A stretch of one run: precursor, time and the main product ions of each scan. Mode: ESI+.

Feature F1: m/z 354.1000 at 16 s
strong (>30%): 354.100 228.057
medium (5-30%): 273.073 237.063 192.047
weak (<5%): 219.052 213.052 201.052 191.039 183.041 155.028 85.029

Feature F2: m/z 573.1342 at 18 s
strong (>30%): 527.128
medium (5-30%): 528.131 455.107 447.115 446.111 365.082 335.065 311.064 309.049 293.054 291.038 249.028 233.033 231.018 203.022 201.007 194.996 185.012 173.012 170.997 158.997 98.975
weak (<5%): 409.067 366.086 284.058 275.043 221.032 219.018 215.022 213.007 191.023 189.007 182.996 149.012 131.002 85.028

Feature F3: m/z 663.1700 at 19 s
strong (>30%): 339.060 311.064 293.054
medium (5-30%): 618.163 617.160 455.107 454.099 340.063 312.068 309.049 294.057 291.038 203.023 201.007 194.996 185.012 173.012 158.997 98.975
weak (<5%): 383.086 365.076 261.028 251.043 249.028 239.044 233.033 231.018 221.033 219.018 191.023 182.997 170.996 143.002

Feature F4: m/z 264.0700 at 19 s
strong (>30%): 264.067 122.071
medium (5-30%): 219.052 218.984 183.041 156.036 144.048
weak (<5%): 218.044 197.039 192.046 184.058 155.029 148.047 147.031 85.029

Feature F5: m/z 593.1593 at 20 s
strong (>30%): 339.060 311.064 293.054
medium (5-30%): 547.154 340.064 312.068 294.057 185.012 173.012 158.997
weak (<5%): 548.158 251.044 203.023 191.023 85.028

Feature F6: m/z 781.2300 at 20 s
strong (>30%): 455.107 365.076
medium (5-30%): 527.129 456.109 366.080 309.047 291.038 203.022 201.007 173.012 85.028
weak (<5%): 383.087 311.064 293.054 231.017 194.996 191.023 185.013 170.996 158.997

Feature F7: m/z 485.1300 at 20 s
strong (>30%): 440.132 439.130
medium (5-30%): 349.099 311.065 295.088 265.077 264.067 228.057 223.066 175.045 157.035 145.050 127.039 97.028 85.029
weak (<5%): 390.109 357.097 293.073 293.052 275.060 247.066 231.079 230.055 187.045 185.030 169.034 162.076 161.092 160.097 143.019 138.055 116.071 109.028 90.055 84.081 70.066

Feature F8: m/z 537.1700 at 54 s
strong (>30%): 140.068
medium (5-30%): 299.061 167.055
weak (<5%): 452.406 300.064 277.088 115.104 54.077

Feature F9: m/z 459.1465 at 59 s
strong (>30%): 459.147
weak (<5%): 140.068 138.054 70.066

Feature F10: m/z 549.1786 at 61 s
strong (>30%): 549.179
medium (5-30%): 239.095 140.068
weak (<5%): 277.089 159.194

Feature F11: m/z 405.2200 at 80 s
strong (>30%): 405.225
medium (5-30%): 178.072 176.071 166.072 140.069 99.044 86.096 71.086 70.066
weak (<5%): 202.105 99.851

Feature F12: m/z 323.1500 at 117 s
strong (>30%): 193.108 131.053
medium (5-30%): 194.112 132.056 83.049 74.990
weak (<5%): 323.153 122.071

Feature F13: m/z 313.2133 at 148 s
strong (>30%): 313.216 295.205 267.174 249.165 157.102 145.102 133.101 131.086 126.091 119.086 107.085 105.070 95.086 86.097 85.065 81.070 70.065
medium (5-30%): 295.169 277.141 253.196 197.132 189.127 183.116 171.117 161.096 159.117 155.086 149.060 143.118 143.086 142.123 121.101 109.101 93.070 84.081 83.086

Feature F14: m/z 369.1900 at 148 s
strong (>30%): 369.188
medium (5-30%): 351.184 350.238 332.229 317.212 315.194 314.219 287.199 277.142 269.189 226.107 182.081 171.118 166.086 159.117 157.101 148.120 147.117 145.101 140.068 135.116 133.101 131.085 126.091 124.087 121.101 119.086 109.101 107.085 105.070 95.086 93.070 86.097 83.086 81.070 70.066

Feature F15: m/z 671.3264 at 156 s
strong (>30%): 347.158
medium (5-30%): 348.161 213.123 204.063

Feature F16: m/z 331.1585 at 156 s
strong (>30%): 331.161
medium (5-30%): 313.215 295.204 285.184 267.173 197.132 173.132 171.117 159.117 157.101 147.117 145.101 143.085 133.101 131.085 121.101 119.085 109.101 107.086 105.070 95.086 93.070 85.065 81.070
weak (<5%): 314.268 313.179 279.159 261.148 249.167 185.132 169.101 161.096 149.060 147.081 135.117 126.092

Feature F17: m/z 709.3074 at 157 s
strong (>30%): 303.169 182.081 180.102
medium (5-30%): 502.253 385.219 377.170 359.160 347.159 331.161 304.172 196.097 183.084 181.105 164.071 126.091 124.076
weak (<5%): 166.086

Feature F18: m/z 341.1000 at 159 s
strong (>30%): 259.130 182.081 164.071
medium (5-30%): 260.134 241.120 183.084 165.074 136.075 126.091 83.086
weak (<5%): 242.124 55.055

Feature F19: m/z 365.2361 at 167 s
strong (>30%): 365.234 347.222 347.184 329.211 329.174 311.200 301.179 299.199 283.169 255.175 241.158 180.102 171.117 169.086 161.096 159.116 157.101 147.117 145.101 135.117 133.101 131.086 126.091 123.080 121.101 119.085 109.101 107.085 105.070 99.080 95.086 93.070 85.029 83.086 81.070 67.055

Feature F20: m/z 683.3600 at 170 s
strong (>30%): 361.174
medium (5-30%): 362.178 345.179 327.167 204.063 180.102
weak (<5%): 343.165 182.081

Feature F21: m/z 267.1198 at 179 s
strong (>30%): 267.120
medium (5-30%): 203.143 107.049 84.081
weak (<5%): 249.144 249.113 243.135 231.139 221.154 204.174 203.107 185.133 166.123 161.133 161.096 159.117 152.042 147.117 143.085 138.127 135.117 135.081 133.101 130.086 123.117 119.086 109.101 107.085 105.070 97.065 95.086 93.070 81.070 79.054 69.070 56.965

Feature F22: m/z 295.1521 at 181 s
strong (>30%): 295.151 231.138
medium (5-30%): 277.142 259.132 255.142 249.146 232.141 231.173 213.128 203.143 195.117 189.128 185.133 175.112 173.133 173.097 171.117 157.102 149.096 147.081 145.101 135.081 133.101 131.086 121.101 119.085 109.101 107.085 105.070 95.086 93.070 81.070 79.054 69.070 67.055 55.055

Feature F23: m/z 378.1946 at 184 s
strong (>30%): 215.180
medium (5-30%): 343.158 297.151 216.183 133.101
weak (<5%): 361.108 298.155 261.185 159.117 145.101

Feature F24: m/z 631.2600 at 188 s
strong (>30%): 311.080
medium (5-30%): 343.163 321.178 317.135 312.084 299.124 245.104 180.102 168.102 156.077 156.011 70.065
weak (<5%): 150.092 108.044

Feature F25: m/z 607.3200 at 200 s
strong (>30%): 303.170 301.154 180.102
medium (5-30%): 607.312 482.229 465.221 464.219 410.207 317.149 316.136 315.135 304.172 302.157 297.123 287.139 286.130 257.165 257.128 181.105 166.086 164.071 140.068 124.076 89.060
weak (<5%): 484.243 422.208 359.160 299.139 273.160 182.081 134.096 133.086 132.081 86.096 73.029 70.065

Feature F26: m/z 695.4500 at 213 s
strong (>30%): 297.184 251.179 209.133
medium (5-30%): 345.243 327.232 298.187 253.195 252.183 210.136 173.133
weak (<5%): 447.347 369.225 349.109 315.195 237.127 222.076 180.102 159.117 147.117 126.091 111.044 86.060

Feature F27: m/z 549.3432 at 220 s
strong (>30%): 300.182 299.175
medium (5-30%): 549.343 425.267 424.259 301.186
weak (<5%): 426.272

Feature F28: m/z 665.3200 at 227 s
strong (>30%): 454.195 357.178 232.094 148.073
medium (5-30%): 665.313 455.195 370.176 363.125 358.182 351.253 333.242 331.161 315.233 315.202 315.164 297.187 297.158 269.190 267.110 251.180 180.103 140.068 109.101
weak (<5%): 410.203 325.198 316.200 270.193 252.183 207.112 195.117 161.133 159.117 147.116 145.101 105.070 67.055

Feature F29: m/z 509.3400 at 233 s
strong (>30%): 457.284 447.344 439.279 421.273 213.163 199.148 173.133 171.117 165.091 161.132 159.117 149.096 147.117 145.101 140.068 135.117 133.101 125.096 123.116 121.101 119.086 109.101 107.086 105.070 95.086 93.070 85.065 81.070 69.070 67.055
medium (5-30%): 241.129 211.148 179.070 170.092 151.112 149.133

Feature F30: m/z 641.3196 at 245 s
strong (>30%): 224.092 223.108
medium (5-30%): 516.234 431.183 429.166 301.154 224.111 206.081 180.102 162.092 140.068 126.091
weak (<5%): 517.232 302.158 225.095

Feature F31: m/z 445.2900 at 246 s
strong (>30%): 428.295 427.280 409.269 391.261 285.185 283.169 280.263 239.180 201.128 199.148 173.133 173.096 171.117 161.133 159.117 157.101 149.133 147.117 145.101 135.117 133.101 131.086 123.117 121.101 119.086 109.101 107.086 105.070 97.101 95.086 93.070 81.070 75.027 69.070
medium (5-30%): 257.190 149.096

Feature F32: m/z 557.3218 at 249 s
strong (>30%): 293.185 247.133 168.102
medium (5-30%): 294.188 275.175 265.143 248.136 229.122 180.102 169.105 150.091 108.081
weak (<5%): 266.147 219.138

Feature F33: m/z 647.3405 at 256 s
strong (>30%): 329.183 315.167
medium (5-30%): 647.341 355.163 330.186 316.170 313.151 297.156 180.102 148.073 140.068
weak (<5%): 356.166 341.147 204.099

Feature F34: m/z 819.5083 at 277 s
strong (>30%): 447.242 429.231
medium (5-30%): 448.245 445.204 430.233 413.266 355.263
weak (<5%): 470.259 414.270 373.275 356.265 337.252

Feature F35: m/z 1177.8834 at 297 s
strong (>30%): 357.279
medium (5-30%): 375.289 358.282 339.268 215.180 195.138 135.117
weak (<5%): 321.257 275.200 247.169 243.211 229.195 221.154 189.164 175.148 161.133 149.133 147.117 121.101 95.086 81.070

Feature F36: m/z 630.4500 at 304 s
strong (>30%): 199.169
medium (5-30%): 316.199 315.195 200.173 187.112 133.086 89.060
weak (<5%): 269.190 188.115 140.068

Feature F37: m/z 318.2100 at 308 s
strong (>30%): 272.209 271.205 109.101
medium (5-30%): 318.214 300.203 299.200 253.195 243.211 215.143 189.128 175.112 165.091 149.096 110.104
weak (<5%): 273.213 135.080 123.117 107.085 95.086 81.070

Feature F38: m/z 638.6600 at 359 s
strong (>30%): 310.309
medium (5-30%): 593.601 327.336 309.325 283.262 133.086 89.060
weak (<5%): 622.242 182.103 85.101

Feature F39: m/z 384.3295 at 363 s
strong (>30%): 384.329
medium (5-30%): 92.052
weak (<5%): 270.311 180.907 87.078

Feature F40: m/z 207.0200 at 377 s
strong (>30%): 165.113 115.964 73.065
medium (5-30%): 184.001 166.097 165.992 149.071 148.086 133.975 124.087 116.053 59.050
weak (<5%): 197.033 123.092 92.094 89.059 87.044 65.919

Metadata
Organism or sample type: Rattus norvegicus
Mass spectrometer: Q Exactive
Material: feces
Project: ONR RatStudy
